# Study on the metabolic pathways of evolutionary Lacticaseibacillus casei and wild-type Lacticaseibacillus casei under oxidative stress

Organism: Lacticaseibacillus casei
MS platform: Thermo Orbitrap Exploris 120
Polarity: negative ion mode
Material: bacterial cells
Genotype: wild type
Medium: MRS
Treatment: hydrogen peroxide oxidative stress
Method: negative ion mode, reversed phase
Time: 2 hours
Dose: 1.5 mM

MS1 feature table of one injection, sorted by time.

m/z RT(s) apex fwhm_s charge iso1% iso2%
393.1878 77 7.6e5 3 1 19 -
113.0244 77 2.0e6 8 - - -
251.0784 77 7.8e5 3 - - -
268.0939 77 6.9e5 3 1 15 -
288.1566 77 1.3e6 3 - - -
289.9367 77 5.1e5 19 - - -
210.0885 78 7.9e5 5 - - -
88.0040 78 7.6e5 97 - - -
381.1889 78 6.9e5 4 - - -
623.3273 78 4.8e5 4 1 38 -
443.1423 78 4.6e5 4 - - -
144.0666 78 1.7e6 3 - - -
345.1778 78 9.2e5 3 1 17 -
260.1253 78 8.7e5 4 - - -
343.2350 78 7.6e5 3 1 21 -
346.1618 78 6.9e5 4 - - -
385.1366 78 6.7e5 4 - - -
514.1792 78 6.4e5 6 1 28 -
129.0557 79 1.2e6 1 - - -
613.2591 79 1.2e6 4 1 32 8
571.2372 79 2.7e6 5 1 28 -
111.0088 79 2.6e6 5 - - -
540.2425 79 1.0e6 7 1 18 -
244.1303 79 1.9e6 4 1 13 -
182.0459 79 1.7e6 3 1 10 -
318.1672 79 1.1e6 3 1 12 -
327.0770 79 6.5e5 4 - - -
262.1297 79 5.7e5 4 - - -
89.0208 79 6.6e5 5 - - -
272.1617 80 1.9e6 3 1 13 -
247.0395 80 1.8e6 7 - - -
485.2005 80 1.1e6 8 1 29 -
421.1828 80 9.8e5 4 1 21 -
170.0460 80 8.5e5 3 - - -
308.1384 80 4.7e5 3 - - -
188.0565 80 1.5e6 3 1 11 -
369.1415 80 3.4e6 4 1 15 3
330.1672 80 3.3e6 3 1 12 -
631.2043 80 1.7e6 5 1 25 9
329.1832 80 7.6e5 3 1 14 -
253.0929 80 4.9e5 3 - - -
270.1096 81 1.1e6 4 - - -
367.1721 81 8.7e5 3 1 20 -
258.1459 81 6.7e5 4 1 21 -
483.2209 81 1.4e6 6 1 23 -
944.4080 81 5.1e5 5 1 43 -
430.1943 81 5.0e5 4 - - -
173.0569 81 4.4e5 3 - - -
98.0247 81 1.0e6 5 - - -
274.1409 82 2.5e6 5 1 12 -
316.1515 82 1.1e6 4 1 18 -
160.0252 82 7.5e5 4 - - -
556.2376 82 2.1e6 5 1 26 -
325.1075 82 1.7e6 9 - - -
119.0350 82 1.5e6 7 - - -
765.3908 82 1.3e6 7 1 40 -
267.0655 82 8.3e5 3 - - -
399.1408 82 4.2e5 3 - - -
184.0616 82 5.3e5 4 - - -
566.2582 83 1.6e6 8 1 32 8
300.1201 83 6.1e5 4 1 18 -
205.0354 83 3.0e6 5 1 9 -
298.1521 83 1.2e6 3 - - -
352.1150 83 8.2e5 3 1 19 -
359.1571 83 1.2e6 4 1 17 -
288.1222 83 7.7e5 5 1 16 31
387.2248 84 7.5e5 3 1 19 -
304.1515 84 2.3e6 3 1 12 -
315.2038 84 4.8e5 3 1 19 -
128.0353 84 1.9e6 9 - - -
355.1986 85 8.8e5 3 1 18 -
278.1148 85 6.5e5 3 - - -
318.1572 85 6.1e5 3 1 16 -
611.2433 85 5.8e5 5 1 25 -
332.1463 85 5.5e5 5 1 23 -
643.2335 85 6.9e5 6 - - -
461.1890 85 6.7e5 3 1 23 -
524.2476 85 5.7e5 6 1 30 -
188.9492 86 4.9e5 48 - - -
201.1245 86 8.3e5 3 1 12 -
357.1414 87 2.3e6 5 1 16 -
528.2426 87 9.7e5 6 1 26 -
428.1785 87 8.2e5 6 1 21 -
870.3600 87 8.0e5 8 - - -
852.3974 87 4.9e5 8 - - -
204.0878 87 4.8e5 4 - - -
351.1438 87 4.5e5 4 - - -
302.1358 87 2.1e6 3 1 14 -
767.3689 87 8.1e5 6 1 41 -
346.1617 87 6.8e5 3 1 19 -
393.1182 87 4.9e5 4 - - -
142.0510 87 1.6e6 4 - - -
257.0779 87 5.7e5 4 - - -
363.1772 88 5.5e5 4 1 17 -
438.2107 88 9.7e5 7 1 23 -
324.1202 88 5.8e5 3 - - -
288.1565 88 5.2e5 3 1 16 -
283.0685 89 3.4e6 4 1 10 2
327.1310 89 1.8e6 4 1 15 -
421.1828 89 9.8e5 4 - - -
267.0987 89 9.0e5 3 1 13 -
345.1778 89 5.5e5 4 1 20 -
431.1785 89 4.7e5 4 - - -
598.2479 90 1.8e6 7 1 34 -
111.0088 90 9.7e5 9 - - -
441.2103 90 6.6e5 4 1 24 -
231.0987 90 5.4e5 4 - - -
628.2584 90 1.9e6 8 - - -
328.1151 90 1.9e6 4 1 16 -
391.1358 90 5.6e5 4 1 19 -
249.1357 91 1.7e6 4 1 12 -
113.0244 91 1.6e6 5 - - -
270.1096 91 4.7e5 4 - - -
585.2462 91 1.3e6 8 - - -
71.0138 91 1.1e6 4 - - -
91.0036 92 1.2e6 11 - - -
497.2003 92 4.3e5 6 - - -
624.2754 92 5.2e5 4 1 28 -
349.1615 92 5.9e5 5 1 18 -
312.1202 92 1.5e6 5 1 14 -
369.1414 93 2.9e6 7 1 18 4
274.1409 93 1.2e6 4 1 16 -
294.1096 93 1.1e6 3 1 13 -
346.1617 93 5.8e5 4 1 17 -
175.0612 93 5.6e5 3 - - -
357.1778 93 5.3e5 7 - - -
243.0623 93 4.7e5 5 - - -
725.3227 93 4.9e5 7 - - -
335.1460 94 5.6e5 3 1 17 -
145.0506 94 5.1e5 5 - - -
96.9696 94 3.3e6 3 - - -
332.1463 94 1.5e6 3 1 13 -
353.1465 94 1.1e6 6 - - -
235.9262 95 1.3e6 46 - - -
586.2487 95 1.9e6 10 - - -
202.0721 95 1.2e6 4 1 11 -
373.1728 95 1.2e6 4 1 19 -
554.3058 95 9.0e5 6 - - -
292.1666 95 4.6e5 3 - - -
96.9696 96 3.1e6 2 - - -
343.1985 96 8.7e5 4 1 19 -
102.0196 96 6.1e5 3 - - -
587.2522 96 5.2e5 11 - - -
251.1038 97 1.3e6 3 1 13 -
71.0138 97 9.2e5 1 - - -
344.1825 97 1.3e6 3 1 12 -
280.1070 97 5.9e5 3 1 13 35
102.0196 97 6.0e5 1 - - -
71.0138 97 9.4e5 4 - - -
445.1938 97 5.7e5 4 - - -
327.1302 97 4.4e5 5 - - -
112.9856 98 7.5e5 9 - - -
96.9696 99 2.9e6 6 - - -
117.0193 99 1.2e6 3 - - -
72.9931 99 9.2e5 4 - - -
315.1675 99 1.4e6 4 - - -
91.0037 99 1.1e6 6 - - -
441.2104 99 1.0e6 5 1 22 -
254.1623 99 4.9e5 4 - - -
112.9862 99 5.7e5 2 - - -
332.1464 100 1.6e6 4 1 17 -
366.1306 100 9.6e5 4 1 17 -
398.2045 101 7.4e5 6 1 22 -
346.1618 101 5.4e5 6 - - -
117.0194 101 1.2e6 6 - - -
499.2161 101 7.0e5 4 1 28 -
428.2150 101 7.7e5 5 - - -
302.1359 101 1.8e6 6 1 14 -
623.2798 102 4.2e5 14 - - -
374.1569 102 4.2e5 4 - - -
72.9931 102 8.2e5 17 - - -
257.0780 103 7.1e5 4 1 13 -
410.1686 103 6.2e5 8 1 19 -
293.0548 103 4.3e5 4 1 14 31
180.0667 103 1.9e6 3 1 13 -
131.0350 103 1.9e6 5 1 5 -
515.1634 103 1.2e6 7 1 27 7
112.9993 103 4.4e5 16 - - -
629.2613 103 1.0e6 10 1 29 -
219.0776 103 5.5e5 4 - - -
281.1144 104 1.4e6 3 1 13 -
188.0929 104 1.1e6 5 1 10 -
316.1516 104 7.6e5 4 - - -
292.1305 104 1.1e6 3 1 18 -
249.0882 104 1.0e6 4 1 15 -
111.0088 104 6.2e5 8 - - -
258.1460 104 5.4e5 3 1 21 -
426.1631 105 1.5e6 8 - - -
115.0401 105 1.0e6 2 - - -
282.1096 105 1.6e6 6 1 13 -
267.0987 106 5.1e5 3 - - -
113.0248 106 1.2e6 1 - - -
351.0598 106 1.0e6 12 - - -
294.1097 106 4.4e5 4 1 13 -
274.1409 106 1.3e6 3 1 12 -
117.0193 106 1.2e6 3 - - -
96.9696 107 2.7e6 10 - - -
349.1617 107 5.3e5 6 - - -
259.0759 108 1.2e6 5 - - -
115.0401 108 1.0e6 2 1 9 -
295.0937 108 8.3e5 7 - - -
122.0248 108 5.4e5 39 - - -
341.1829 108 4.8e5 4 1 19 -
330.1672 108 5.1e5 4 - - -
483.2211 109 1.5e6 16 - - -
806.8286 109 4.5e5 11 - - -
245.1144 109 2.2e6 3 1 13 -
117.0194 110 1.0e6 4 - - -
119.0350 110 9.2e5 2 - - -
315.0658 110 5.2e5 4 1 17 -
480.1739 110 5.1e5 3 1 25 -
71.0138 110 7.6e5 3 - - -
361.1729 110 5.1e5 4 1 18 -
423.1522 110 8.4e5 4 1 24 -
265.1195 110 5.4e5 3 1 16 -
360.1413 110 4.2e5 5 - - -
316.1880 111 4.1e5 4 - - -
296.1002 111 7.7e5 4 1 11 -
331.1623 111 5.7e5 4 1 18 -
416.1788 111 4.8e5 4 1 22 -
290.1148 112 1.3e6 5 1 18 -
157.0620 112 5.9e5 4 - - -
359.1573 112 4.2e5 6 1 19 -
119.0350 112 8.6e5 3 - - -
309.1095 112 6.0e5 3 - - -
332.1465 112 5.0e5 4 1 19 -
102.9488 112 4.8e5 43 - - -
345.1779 113 2.8e6 4 1 15 2
96.9696 114 2.2e6 1 - - -
608.2689 114 1.0e6 26 - - -
274.1410 114 1.5e6 3 1 13 -
117.0194 114 1.0e6 5 1 9 -
301.1519 115 5.5e5 6 - - -
343.2100 115 4.3e5 3 - - -
96.9696 116 2.2e6 3 - - -
279.0988 116 1.3e6 3 1 16 -
112.9856 116 7.2e5 25 - - -
146.9387 116 1.6e6 26 1 3 -
295.0937 116 6.4e5 5 - - -
327.1675 116 1.2e6 8 1 18 -
429.1451 116 4.3e5 9 - - -
728.3231 116 4.3e5 12 - - -
288.1566 117 1.5e6 3 1 14 -
415.2311 117 7.8e5 3 1 24 -
281.0893 117 6.8e5 5 1 15 -
112.9861 117 6.7e5 2 - - -
207.9312 117 5.1e5 30 - - -
258.1460 117 2.3e6 3 1 13 -
190.9285 118 2.2e6 30 - - -
96.9696 118 2.1e6 3 - - -
71.0138 118 7.7e5 7 - - -
346.1619 119 1.3e6 3 - - -
160.8421 119 2.8e6 25 - - -
162.8392 119 2.8e6 26 - - -
164.8362 119 8.8e5 25 - - -
180.8997 119 4.3e5 30 - - -
364.1990 119 2.1e6 12 1 18 -
197.8080 119 1.2e6 12 - - -
113.0248 119 1.1e6 2 - - -
195.8110 119 1.0e6 12 - - -
302.1359 119 8.2e5 3 1 17 -
199.8051 119 5.8e5 16 - - -
112.9993 119 4.4e5 4 - - -
497.2367 120 8.8e5 8 - - -
312.0758 120 4.6e5 4 1 14 33
96.9696 120 2.0e6 2 - - -
276.0990 120 1.9e6 5 1 13 -
187.8611 121 4.5e5 23 - - -
332.1827 121 6.4e5 4 - - -
249.0881 121 5.5e5 4 - - -
480.1733 121 4.6e5 3 1 25 -
452.1786 121 5.9e5 15 - - -
198.9364 122 1.4e6 44 - - -
357.2142 122 8.8e5 4 1 16 -
119.0350 122 8.4e5 15 - - -
601.2414 122 4.7e5 6 1 33 -
277.1194 123 2.2e6 3 1 18 -
244.1303 123 2.9e6 4 1 13 -
91.0037 123 1.3e6 23 - - -
280.1072 123 4.4e5 3 - - -
96.9601 124 2.8e6 1 - - -
286.1773 124 2.8e6 3 1 14 -
322.1540 124 1.3e6 2 1 20 31
332.1464 124 1.7e6 4 1 14 19
188.0565 124 1.4e6 5 1 8 -
315.1673 124 8.1e5 3 - - -
611.2791 124 4.4e5 4 1 40 -
440.1786 124 9.6e5 6 1 22 -
352.1643 124 8.3e5 5 - - -
115.0401 124 7.8e5 19 - - -
316.1515 125 3.3e6 3 1 13 -
566.2582 125 1.1e6 8 1 30 -
72.9931 125 1.0e6 19 - - -
345.1778 125 9.3e5 3 1 17 -
545.1226 125 8.9e5 4 1 26 -
324.1332 125 8.2e5 2 - - -
474.0732 125 8.0e5 5 - - -
389.1201 125 7.9e5 5 1 24 -
653.2560 125 7.4e5 3 1 40 -
100.0040 125 5.9e5 24 - - -
308.1252 125 4.9e5 3 - - -
278.1035 125 4.8e5 5 - - -
96.9601 125 2.8e6 1 - - -
373.1728 125 1.2e6 3 1 23 -
213.1245 125 1.2e6 5 1 14 -
437.0833 125 9.3e5 4 1 23 -
416.0205 125 9.2e5 6 - - -
111.0088 125 7.6e5 5 - - -
358.0922 125 6.3e5 4 1 14 -
214.0721 125 6.1e5 4 - - -
338.1358 125 5.8e5 3 - - -
428.2149 125 5.2e5 3 - - -
377.1928 125 5.1e5 3 1 20 -
217.1194 125 3.1e6 2 1 11 -
96.9696 125 2.2e6 11 - - -
299.9732 125 2.0e6 6 - - -
419.0466 125 1.5e6 5 1 22 38
344.1349 125 1.5e6 4 1 17 -
593.1467 125 1.3e6 4 1 35 -
318.0099 125 1.2e6 7 1 17 -
712.2205 125 1.0e6 3 1 42 -
372.1886 125 7.7e5 3 - - -
548.1491 125 7.6e5 4 1 29 22
117.0193 125 1.2e6 8 - - -
180.0667 125 7.4e5 4 - - -
302.1358 126 1.3e6 3 - - -
937.4506 126 7.1e5 6 - - -
301.1518 126 6.5e5 4 1 16 -
277.0597 126 1.3e6 4 1 12 31
129.0193 126 1.3e6 11 - - -
554.2582 126 9.4e5 8 1 28 -
287.0885 126 9.2e5 4 - - -
71.0138 126 7.4e5 18 - - -
301.9702 126 6.2e5 6 - - -
311.0054 126 6.1e5 7 - - -
232.0591 126 6.0e5 5 - - -
241.0830 126 5.9e5 4 - - -
627.2749 126 5.5e5 20 - - -
342.1669 126 4.3e5 4 - - -
274.1408 126 2.6e6 3 1 11 -
346.1617 126 1.8e6 5 1 20 -
188.0928 126 7.0e5 5 - - -
406.1830 126 5.2e5 5 - - -
310.1177 126 4.8e5 3 - - -
427.0801 126 4.5e5 5 - - -
403.1835 127 5.5e5 4 1 17 -
428.0676 127 5.5e5 6 - - -
336.1564 127 4.5e5 4 - - -
343.1984 127 4.2e5 3 - - -
341.1465 127 5.5e5 4 - - -
117.0193 127 1.2e6 4 - - -
302.1722 127 2.2e6 3 1 13 -
308.9944 127 4.2e5 8 - - -
289.9445 128 1.4e6 7 1 10 67
112.9993 128 4.9e5 31 - - -
298.1062 128 4.3e5 3 - - -
471.2210 128 1.2e6 9 1 28 -
197.0223 129 4.2e5 14 - - -
96.9601 129 2.6e6 5 - - -
187.1089 129 4.3e5 5 - - -
616.2586 129 5.8e5 6 - - -
510.2400 130 4.5e5 12 - - -
119.0350 130 8.1e5 6 - - -
359.1571 130 9.2e5 6 - - -
509.2367 131 1.6e6 13 - - -
374.1569 131 4.8e5 5 1 19 -
129.0557 131 1.4e6 74 - - -
117.0193 131 9.8e5 4 - - -
694.2795 132 7.6e5 7 - - -
235.0725 133 1.1e6 4 1 14 -
270.1097 133 4.5e5 5 1 14 -
96.9601 133 2.5e6 4 - - -
96.9696 133 1.6e6 3 - - -
219.0776 134 2.8e6 5 1 13 -
117.0193 135 8.9e5 1 1 6 -
301.1518 135 8.8e5 4 1 13 -
626.2433 135 8.6e5 8 1 32 -
248.0333 135 7.8e5 4 1 14 30
258.1460 135 7.6e5 4 1 14 -
212.0566 136 2.2e6 4 1 10 -
288.1566 136 1.9e6 4 1 13 -
96.9696 136 1.8e6 5 - - -
119.0350 136 8.5e5 2 - - -
496.2165 136 4.7e5 9 1 19 -
387.1886 137 7.5e5 4 - - -
91.0037 138 1.2e6 6 - - -
129.0194 138 8.2e5 5 - - -
201.1246 138 5.4e5 4 - - -
180.8997 138 4.4e5 28 - - -
244.1304 138 2.2e6 4 1 11 -
112.9857 138 6.5e5 4 - - -
112.9861 139 5.9e5 2 - - -
131.0350 140 6.0e5 4 - - -
160.8421 140 3.1e6 16 - - -
162.8392 140 2.9e6 15 - - -
213.0882 140 9.1e5 5 1 12 -
332.1464 140 2.5e6 4 1 14 2
96.9601 140 2.3e6 2 - - -
146.9386 140 1.7e6 38 - - -
96.9696 140 1.6e6 6 - - -
